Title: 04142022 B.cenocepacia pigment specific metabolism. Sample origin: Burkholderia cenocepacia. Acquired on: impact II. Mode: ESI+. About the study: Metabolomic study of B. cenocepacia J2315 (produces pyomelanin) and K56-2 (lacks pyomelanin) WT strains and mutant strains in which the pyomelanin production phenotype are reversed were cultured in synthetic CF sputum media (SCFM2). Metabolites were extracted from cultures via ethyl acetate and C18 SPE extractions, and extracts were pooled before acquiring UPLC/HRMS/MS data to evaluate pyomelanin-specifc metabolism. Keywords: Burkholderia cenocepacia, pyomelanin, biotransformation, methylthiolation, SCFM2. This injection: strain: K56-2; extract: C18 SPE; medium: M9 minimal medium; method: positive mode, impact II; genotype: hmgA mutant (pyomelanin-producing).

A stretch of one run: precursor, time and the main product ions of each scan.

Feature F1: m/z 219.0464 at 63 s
- Major, above 20% of base peak: 172.037 219.046 201.036 143.039
- Minor, below 20%: 115.031 171.038 173.041

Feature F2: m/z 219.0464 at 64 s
- Major, above 20% of base peak: 172.037 219.046 201.036 143.039
- Minor, below 20%: 115.031 171.037 173.042 174.034

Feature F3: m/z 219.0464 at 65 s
- Major, above 20% of base peak: 172.037 219.046 201.035 143.039
- Minor, below 20%: 115.031 171.038 173.040 174.033

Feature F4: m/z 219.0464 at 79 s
- Major, above 20% of base peak: 172.037 219.046 201.036 143.039
- Minor, below 20%: 115.031 171.036 173.042 174.034

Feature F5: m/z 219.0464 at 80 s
- Major, above 20% of base peak: 172.037 219.046 201.036 143.039
- Minor, below 20%: 115.031 171.038 174.034 173.042

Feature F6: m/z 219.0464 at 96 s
- Major, above 20% of base peak: 172.037 219.046 201.036 143.039
- Minor, below 20%: 115.031 171.038 173.041 174.033

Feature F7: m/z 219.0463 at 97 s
- Major, above 20% of base peak: 172.037 219.046 201.035 143.039
- Minor, below 20%: 115.031 173.041 171.038 174.033

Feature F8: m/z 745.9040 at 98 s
- Major, above 20% of base peak: 737.403 738.405
- Minor, below 20%: 739.409 334.209 465.231 247.176 350.204 131.082 481.227 263.173

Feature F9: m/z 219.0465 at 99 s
- Major, above 20% of base peak: 172.037 219.046 201.036 143.039
- Minor, below 20%: 115.031 171.038 173.041

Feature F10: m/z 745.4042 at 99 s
- Major, above 20% of base peak: 737.403 738.405
- Minor, below 20%: 739.407 334.208 465.229 350.203 247.176 105.102 481.226

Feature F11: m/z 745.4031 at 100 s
- Major, above 20% of base peak: 737.403 738.404
- Minor, below 20%: 739.405 334.208 465.230 350.203 247.176 86.061 481.226 263.171

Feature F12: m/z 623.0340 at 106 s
- Major, above 20% of base peak: 623.031 540.007 393.971 477.989 475.993 455.988 413.977 558.016 331.954
- Minor, below 20%: 351.960

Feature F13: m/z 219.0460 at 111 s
- Major, above 20% of base peak: 172.037 219.046 201.036 143.039
- Minor, below 20%: 115.031 173.042 171.037 174.034

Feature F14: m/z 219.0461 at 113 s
- Major, above 20% of base peak: 172.037 219.046 201.035 143.039
- Minor, below 20%: 115.031 171.037 173.040

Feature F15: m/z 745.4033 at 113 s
- Major, above 20% of base peak: 737.403 738.405
- Minor, below 20%: 739.406 334.208 247.177 465.231 481.225 263.172 350.204 649.305

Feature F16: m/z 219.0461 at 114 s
- Major, above 20% of base peak: 172.037 219.046 201.035 143.039
- Minor, below 20%: 115.031 171.038 173.041 174.033

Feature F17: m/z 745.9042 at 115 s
- Major, above 20% of base peak: 737.403 738.405
- Minor, below 20%: 739.407 334.208 465.230 247.176 263.171 105.103 481.228 86.061

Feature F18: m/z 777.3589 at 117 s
- Major, above 20% of base peak: 777.356 287.130
- Minor, below 20%: 374.162 288.131 356.151 505.183

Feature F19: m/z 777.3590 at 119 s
- Major, above 20% of base peak: 777.354 287.130
- Minor, below 20%: 374.163 288.131 356.152 655.250 399.218

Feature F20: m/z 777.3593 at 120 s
- Major, above 20% of base peak: 777.356 287.130
- Minor, below 20%: 374.162 288.129 655.251 356.152 263.170 375.164

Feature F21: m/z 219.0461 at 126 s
- Major, above 20% of base peak: 172.037 219.046 201.035 143.039
- Minor, below 20%: 115.031 171.037 174.034 173.042

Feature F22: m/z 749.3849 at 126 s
- Major, above 20% of base peak: 737.404 738.405
- Minor, below 20%: 739.407 334.208 465.231 247.177

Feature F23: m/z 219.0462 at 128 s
- Major, above 20% of base peak: 172.037 219.046 201.035 143.039
- Minor, below 20%: 115.031 171.036 173.042

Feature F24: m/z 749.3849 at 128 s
- Major, above 20% of base peak: 737.404 738.405
- Minor, below 20%: 739.408 334.208 465.231 247.176

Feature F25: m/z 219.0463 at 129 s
- Major, above 20% of base peak: 172.037 219.046 201.035 143.039
- Minor, below 20%: 115.031 171.037 173.041 174.033

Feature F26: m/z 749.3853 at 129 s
- Major, above 20% of base peak: 737.403 738.405
- Minor, below 20%: 739.407 334.209 465.231 247.176 740.406

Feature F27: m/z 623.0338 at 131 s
- Major, above 20% of base peak: 623.033 540.006 393.970 477.990 475.995 331.954 455.988 558.018 413.977 415.972

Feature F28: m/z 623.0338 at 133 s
- Major, above 20% of base peak: 623.031 540.007 393.971 477.989 331.954 475.994 558.018 455.988 415.973 413.977

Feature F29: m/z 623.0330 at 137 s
- Major, above 20% of base peak: 623.032 540.008 477.990 393.971 475.994 455.988 331.954 558.017 413.977 415.974

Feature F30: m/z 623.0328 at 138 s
- Major, above 20% of base peak: 623.032 540.008 393.971 477.989 475.994 455.988 331.954 558.017 413.977 415.974

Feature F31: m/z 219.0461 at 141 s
- Major, above 20% of base peak: 172.037 219.046 201.035 143.039
- Minor, below 20%: 115.031 171.037 173.040

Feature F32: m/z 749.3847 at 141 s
- Major, above 20% of base peak: 737.403 738.405
- Minor, below 20%: 739.408 334.209 247.176 465.231

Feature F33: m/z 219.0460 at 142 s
- Major, above 20% of base peak: 172.037 219.046 201.035 143.039
- Minor, below 20%: 115.031 171.037

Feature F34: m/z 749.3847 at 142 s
- Major, above 20% of base peak: 737.403 738.404
- Minor, below 20%: 739.406 334.210 465.231 247.177

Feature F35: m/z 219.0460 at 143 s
- Major, above 20% of base peak: 172.037 219.046 201.035 143.039
- Minor, below 20%: 115.031 171.037 173.041

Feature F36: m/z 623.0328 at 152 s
- Major, above 20% of base peak: 623.032 540.007 393.972 477.990 413.977 455.987 475.995 558.018 331.955 415.973

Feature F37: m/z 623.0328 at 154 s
- Major, above 20% of base peak: 623.032 540.007 393.970 477.989 475.994 558.018 331.954 413.977 415.974 455.988

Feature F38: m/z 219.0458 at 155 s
- Major, above 20% of base peak: 172.037 219.046 201.035 143.039
- Minor, below 20%: 115.031 171.038 173.041 174.034

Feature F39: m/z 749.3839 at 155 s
- Major, above 20% of base peak: 737.403 738.404
- Minor, below 20%: 739.407 334.209 247.176 465.230

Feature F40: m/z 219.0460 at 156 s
- Major, above 20% of base peak: 172.037 219.046 201.036 143.039
- Minor, below 20%: 115.031 171.037 173.041 174.034

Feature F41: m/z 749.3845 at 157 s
- Major, above 20% of base peak: 737.404 738.405
- Minor, below 20%: 739.408 334.209 247.176 465.232

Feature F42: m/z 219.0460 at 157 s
- Major, above 20% of base peak: 172.037 219.046 201.035 143.039
- Minor, below 20%: 115.031 171.037 173.042 174.034

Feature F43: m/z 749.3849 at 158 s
- Major, above 20% of base peak: 737.403 738.404
- Minor, below 20%: 739.409 334.209 247.177 465.233

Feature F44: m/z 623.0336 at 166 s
- Major, above 20% of base peak: 623.032 540.007 477.990 393.970 475.994 558.018 455.987 331.955
- Minor, below 20%: 413.977 415.973

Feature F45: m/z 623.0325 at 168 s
- Major, above 20% of base peak: 623.031 540.006 477.989 393.971 475.994 455.987 558.018 331.954 413.978 415.973

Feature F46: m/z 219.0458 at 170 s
- Major, above 20% of base peak: 172.037 219.046 201.035 143.039
- Minor, below 20%: 115.031 171.037 173.041

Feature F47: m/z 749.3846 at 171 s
- Major, above 20% of base peak: 737.404 738.405
- Minor, below 20%: 739.408 334.209 247.177 465.231 740.405 89.107

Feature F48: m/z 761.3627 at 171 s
- Major, above 20% of base peak: 761.362
- Minor, below 20%: 247.177 515.316 737.408 441.192 489.189 340.155 707.331

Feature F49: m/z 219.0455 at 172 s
- Major, above 20% of base peak: 172.037 219.046 201.035 143.039
- Minor, below 20%: 115.031 171.038 173.042 174.033

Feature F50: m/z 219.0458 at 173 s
- Major, above 20% of base peak: 172.037 219.045 201.035 143.039
- Minor, below 20%: 115.031 171.038 173.041

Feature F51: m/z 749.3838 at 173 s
- Major, above 20% of base peak: 737.402 738.404
- Minor, below 20%: 739.406 334.207 247.176 465.230 740.408

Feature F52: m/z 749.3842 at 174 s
- Major, above 20% of base peak: 737.403 738.404
- Minor, below 20%: 739.409 334.208 247.176 465.230 740.412

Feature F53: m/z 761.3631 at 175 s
- Major, above 20% of base peak: 761.360
- Minor, below 20%: 247.177 441.191 489.189 399.219 737.401 707.328 669.350

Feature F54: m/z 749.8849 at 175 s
- Major, above 20% of base peak: 737.403 738.404
- Minor, below 20%: 739.406 334.209 247.176 465.233 89.107

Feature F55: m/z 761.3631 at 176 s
- Major, above 20% of base peak: 761.361
- Minor, below 20%: 247.177 441.192 340.155 489.190 399.217 515.315 737.406 89.107

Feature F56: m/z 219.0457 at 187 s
- Major, above 20% of base peak: 172.037 219.045 201.035 143.039
- Minor, below 20%: 115.031 171.037 173.041

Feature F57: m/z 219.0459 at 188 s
- Major, above 20% of base peak: 172.037 219.046 201.035 143.039
- Minor, below 20%: 115.031 171.037 173.041 174.033

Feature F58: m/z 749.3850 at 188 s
- Major, above 20% of base peak: 737.402 738.404
- Minor, below 20%: 739.405 334.209 247.177 465.230

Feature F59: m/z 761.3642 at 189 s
- Major, above 20% of base peak: 761.361
- Minor, below 20%: 247.177 737.405 441.193

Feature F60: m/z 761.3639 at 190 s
- Major, above 20% of base peak: 761.360
- Minor, below 20%: 737.404 247.177 441.194 89.107

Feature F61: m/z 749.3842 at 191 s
- Major, above 20% of base peak: 737.403 738.406
- Minor, below 20%: 739.406 334.208 247.177 465.233 200.139 89.107 244.165 86.060

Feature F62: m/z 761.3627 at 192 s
- Major, above 20% of base peak: 761.361
- Minor, below 20%: 737.403 247.177 489.188

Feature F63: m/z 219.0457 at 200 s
- Major, above 20% of base peak: 172.037 219.046 201.035 143.038
- Minor, below 20%: 115.031 171.037 173.041 174.033

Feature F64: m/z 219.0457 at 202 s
- Major, above 20% of base peak: 172.037 219.045 201.035 143.038
- Minor, below 20%: 115.031 171.036 173.041 174.033

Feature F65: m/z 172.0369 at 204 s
- Major, above 20% of base peak: 172.037 115.031 143.039
- Minor, below 20%: 144.029 70.055

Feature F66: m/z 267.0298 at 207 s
- Major, above 20% of base peak: 220.021 267.029
- Minor, below 20%: 218.024 249.019 204.998 174.053 219.020 171.034 175.999

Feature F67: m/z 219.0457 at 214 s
- Major, above 20% of base peak: 172.037 219.046 201.035 143.039
- Minor, below 20%: 115.031 171.037 173.041 174.033

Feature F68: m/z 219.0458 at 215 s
- Major, above 20% of base peak: 172.037 219.046 201.035
- Minor, below 20%: 143.039 115.031 171.037 173.041 174.033

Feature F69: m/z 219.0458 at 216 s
- Major, above 20% of base peak: 172.037 219.046 201.035
- Minor, below 20%: 143.039 115.031 171.036 173.040 174.033

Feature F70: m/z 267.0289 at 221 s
- Major, above 20% of base peak: 220.020 267.029
- Minor, below 20%: 249.018 204.998 218.025 171.034 185.045 219.022 222.017 174.054

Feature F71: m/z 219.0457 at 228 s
- Major, above 20% of base peak: 172.037 219.045
- Minor, below 20%: 201.035 143.039 115.031 173.042 171.036 174.033

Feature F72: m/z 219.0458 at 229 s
- Major, above 20% of base peak: 172.037 219.045
- Minor, below 20%: 201.036 143.038 115.031 171.037 173.041 174.033

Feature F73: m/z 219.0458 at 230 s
- Major, above 20% of base peak: 172.037 219.046
- Minor, below 20%: 201.035 143.039 115.031 171.037 173.041 174.033

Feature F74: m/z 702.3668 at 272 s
- Major, above 20% of base peak: 702.366 184.144 271.177 167.118
- Minor, below 20%: 159.076 185.147 253.166 272.178 402.200 131.082

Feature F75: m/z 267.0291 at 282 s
- Major, above 20% of base peak: 220.020 267.029
- Minor, below 20%: 204.998 249.019 218.025 175.999 219.021 185.044 221.023 222.017

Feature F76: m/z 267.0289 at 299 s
- Major, above 20% of base peak: 220.020 267.029
- Minor, below 20%: 204.997 249.018 218.024 219.020 175.998 171.033 185.045 265.033

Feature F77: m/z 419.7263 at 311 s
- Major, above 20% of base peak: 230.113 70.065 155.081
- Minor, below 20%: 217.134 183.149 365.218 213.087 231.117 245.128 337.224

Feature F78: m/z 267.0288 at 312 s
- Major, above 20% of base peak: 220.020 267.029
- Minor, below 20%: 204.997 218.025 249.018 219.021 175.999 185.045 171.033 265.033

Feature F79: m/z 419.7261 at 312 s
- Major, above 20% of base peak: 230.113 70.065 155.081
- Minor, below 20%: 217.134 183.149 365.219 245.128 231.116 213.087 337.223

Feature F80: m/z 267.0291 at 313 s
- Major, above 20% of base peak: 220.020 267.029
- Minor, below 20%: 204.997 218.025 249.019 175.998 219.020 265.034 185.045 221.023

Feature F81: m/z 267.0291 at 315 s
- Major, above 20% of base peak: 220.021 267.029
- Minor, below 20%: 204.997 249.018 218.025 175.999 185.045 219.020 265.033 221.023

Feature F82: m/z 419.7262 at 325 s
- Major, above 20% of base peak: 230.113 70.065 155.081
- Minor, below 20%: 217.134 365.218 183.149 231.116 245.128 213.086 337.223

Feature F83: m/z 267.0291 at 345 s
- Major, above 20% of base peak: 220.020 267.029
- Minor, below 20%: 249.018 218.025 204.998 219.021 175.999 185.045 222.016 221.024

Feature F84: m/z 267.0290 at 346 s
- Major, above 20% of base peak: 220.020 267.029
- Minor, below 20%: 249.018 204.997 218.025 219.021 175.999 222.017 185.044

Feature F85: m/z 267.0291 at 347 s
- Major, above 20% of base peak: 220.020
- Minor, below 20%: 267.029 204.997 249.019 218.025 219.020 175.999 221.022

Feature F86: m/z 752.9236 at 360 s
- Major, above 20% of base peak: 215.139 653.361 752.920 340.162 654.361
- Minor, below 20%: 226.119 453.246 216.142 316.186 70.065

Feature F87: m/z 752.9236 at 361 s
- Major, above 20% of base peak: 215.139 653.362 752.921 340.162
- Minor, below 20%: 453.245 654.364 226.119 316.186 70.065 216.142

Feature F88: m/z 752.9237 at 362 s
- Major, above 20% of base peak: 215.139 653.361 752.921 340.162
- Minor, below 20%: 453.246 654.364 226.119 70.065 316.187 216.141

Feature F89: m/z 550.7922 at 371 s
- Major, above 20% of base peak: 230.113 70.065
- Minor, below 20%: 136.076 337.224 155.081 263.139 235.144 183.149 231.116 213.087

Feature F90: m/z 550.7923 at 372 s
- Major, above 20% of base peak: 230.113 70.065
- Minor, below 20%: 136.076 337.223 155.082 183.149 235.144 263.139 217.133 231.117

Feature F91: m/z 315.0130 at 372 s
- Major, above 20% of base peak: 268.004 252.980 315.012
- Minor, below 20%: 266.009 232.021 222.037 219.014 250.985 313.015 251.975

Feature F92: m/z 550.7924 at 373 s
- Major, above 20% of base peak: 230.113 70.065
- Minor, below 20%: 136.076 337.223 155.081 183.149 235.144 263.139 217.133 231.116

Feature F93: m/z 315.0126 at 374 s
- Major, above 20% of base peak: 268.004 252.980 315.013
- Minor, below 20%: 266.007 219.015 222.036 250.984 251.974 232.021 116.071

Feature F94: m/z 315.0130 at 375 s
- Major, above 20% of base peak: 268.004 252.980 315.013
- Minor, below 20%: 266.008 222.036 251.976 232.021 250.984 219.014 218.005

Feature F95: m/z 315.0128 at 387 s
- Major, above 20% of base peak: 268.004 252.980 315.013
- Minor, below 20%: 266.008 222.036 232.020 219.014 218.006 250.984 251.974

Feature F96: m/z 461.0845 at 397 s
- Major, above 20% of base peak: 461.083 369.082 396.065
- Minor, below 20%: 367.067 172.037 336.103 416.091 219.046 398.079 368.081

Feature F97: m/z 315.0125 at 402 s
- Major, above 20% of base peak: 268.004 252.981 315.013 232.021
- Minor, below 20%: 266.008 219.014 222.036 218.005 250.985 297.002

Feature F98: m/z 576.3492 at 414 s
- Major, above 20% of base peak: 303.192 177.087 131.082 159.076 114.055
- Minor, below 20%: 304.194 274.165 276.181 275.197 127.112

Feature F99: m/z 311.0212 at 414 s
- Major, above 20% of base peak: 266.008 250.985
- Minor, below 20%: 264.013 265.008 230.025 249.979 220.041 232.020 217.019 172.037

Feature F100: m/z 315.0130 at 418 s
- Major, above 20% of base peak: 268.004 252.980 315.013 232.021
- Minor, below 20%: 266.008 219.014 222.036 218.005 251.975 250.984
